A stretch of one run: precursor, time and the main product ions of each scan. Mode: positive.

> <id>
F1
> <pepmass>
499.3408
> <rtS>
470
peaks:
m/z 109.0984: 125
m/z 124.9983: 198
m/z 125.0947: 121
m/z 169.0242: 186
m/z 171.1007: 139
m/z 227.1246: 580
m/z 245.1354: 387
m/z 275.0878: 162
m/z 313.2748: 786
m/z 463.3735: 184
m/z 483.3694: 559
m/z 497.2768: 140
m/z 497.3517: 142
m/z 499.3402: 999

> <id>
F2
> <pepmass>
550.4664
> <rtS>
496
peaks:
m/z 109.1026: 92
m/z 125.1285: 102
m/z 133.0844: 247
m/z 177.1103: 191
m/z 283.1765: 112
m/z 284.1812: 112
m/z 337.1069: 100
m/z 340.3284: 122
m/z 511.4801: 95
m/z 533.4440: 535
m/z 534.4428: 270
m/z 547.3259: 171
m/z 548.3470: 109
m/z 550.4677: 999

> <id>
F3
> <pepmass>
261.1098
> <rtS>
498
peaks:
m/z 109.1006: 131
m/z 129.9279: 95
m/z 172.1202: 23
m/z 197.1194: 110
m/z 199.1199: 148
m/z 207.1344: 32
m/z 209.1534: 89
m/z 228.1609: 67
m/z 261.1103: 999

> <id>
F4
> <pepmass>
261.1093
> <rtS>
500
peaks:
m/z 80.9417: 69
m/z 148.9366: 95
m/z 163.0981: 117
m/z 175.1007: 108
m/z 178.1679: 100
m/z 189.8010: 28
m/z 207.1399: 99
m/z 209.9099: 112
m/z 213.7549: 97
m/z 221.0409: 74
m/z 225.1262: 106
m/z 248.8375: 84
m/z 256.1019: 69
m/z 261.1087: 999

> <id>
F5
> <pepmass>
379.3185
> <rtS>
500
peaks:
m/z 111.1155: 239
m/z 153.1655: 299
m/z 159.1223: 273
m/z 206.0941: 260
m/z 215.1843: 273
m/z 239.1934: 312
m/z 247.0097: 290
m/z 256.2133: 243
m/z 280.1699: 269
m/z 289.2864: 260
m/z 361.2973: 239
m/z 363.3124: 278
m/z 377.1917: 282
m/z 379.3196: 999

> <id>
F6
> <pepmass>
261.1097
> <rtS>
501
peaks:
m/z 128.0833: 64
m/z 170.9486: 9
m/z 207.1372: 81
m/z 225.1383: 98
m/z 227.1740: 104
m/z 228.0167: 106
m/z 228.0948: 110
m/z 238.1217: 91
m/z 261.1099: 999

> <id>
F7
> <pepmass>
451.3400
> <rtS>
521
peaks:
m/z 89.0624: 116
m/z 136.0830: 114
m/z 155.1109: 144
m/z 168.1404: 128
m/z 179.1051: 162
m/z 179.1272: 124
m/z 196.1327: 110
m/z 393.3482: 124
m/z 403.3938: 146
m/z 406.3596: 185
m/z 433.2595: 112
m/z 436.3782: 999
m/z 448.4149: 122
m/z 451.3418: 719

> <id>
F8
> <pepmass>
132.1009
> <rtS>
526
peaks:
m/z 86.0948: 740
m/z 99.0627: 87
m/z 109.9596: 109
m/z 120.0294: 163
m/z 122.0282: 31
m/z 132.1011: 999

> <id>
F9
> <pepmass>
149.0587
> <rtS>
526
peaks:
m/z 91.0618: 112
m/z 104.0241: 62
m/z 105.0323: 230
m/z 116.9675: 186
m/z 118.1508: 94
m/z 121.0267: 146
m/z 123.9594: 110
m/z 125.9169: 78
m/z 147.0768: 78
m/z 149.0593: 999

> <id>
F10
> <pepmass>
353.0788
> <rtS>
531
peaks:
m/z 117.0561: 278
m/z 158.1008: 550
m/z 207.1348: 310
m/z 218.9217: 310
m/z 227.1656: 392
m/z 230.1383: 449
m/z 279.1535: 272
m/z 281.2931: 468
m/z 296.1810: 436
m/z 334.2075: 278
m/z 349.8117: 285
m/z 351.1738: 999
m/z 351.2160: 860
m/z 353.0803: 544

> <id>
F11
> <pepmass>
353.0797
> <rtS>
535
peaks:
m/z 113.1090: 366
m/z 113.1315: 286
m/z 114.0878: 324
m/z 151.0990: 305
m/z 173.1522: 235
m/z 211.0439: 281
m/z 216.9292: 300
m/z 221.1391: 244
m/z 271.1674: 244
m/z 296.1125: 300
m/z 334.2110: 263
m/z 351.1737: 427
m/z 351.2173: 999
m/z 353.0815: 291

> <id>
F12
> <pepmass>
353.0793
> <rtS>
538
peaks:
m/z 98.0779: 434
m/z 139.0016: 374
m/z 158.9588: 539
m/z 175.1428: 461
m/z 193.1927: 382
m/z 211.0664: 374
m/z 226.9493: 374
m/z 236.1625: 391
m/z 250.2097: 530
m/z 296.1460: 547
m/z 334.3519: 374
m/z 335.1957: 391
m/z 351.2148: 956
m/z 353.0837: 999

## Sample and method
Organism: Homo sapiens
Acquired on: maXis
Preparation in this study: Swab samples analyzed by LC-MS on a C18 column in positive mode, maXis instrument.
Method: C18 column, positive mode, maXis
Material: skin swab, eye
Title: Surferbiome London
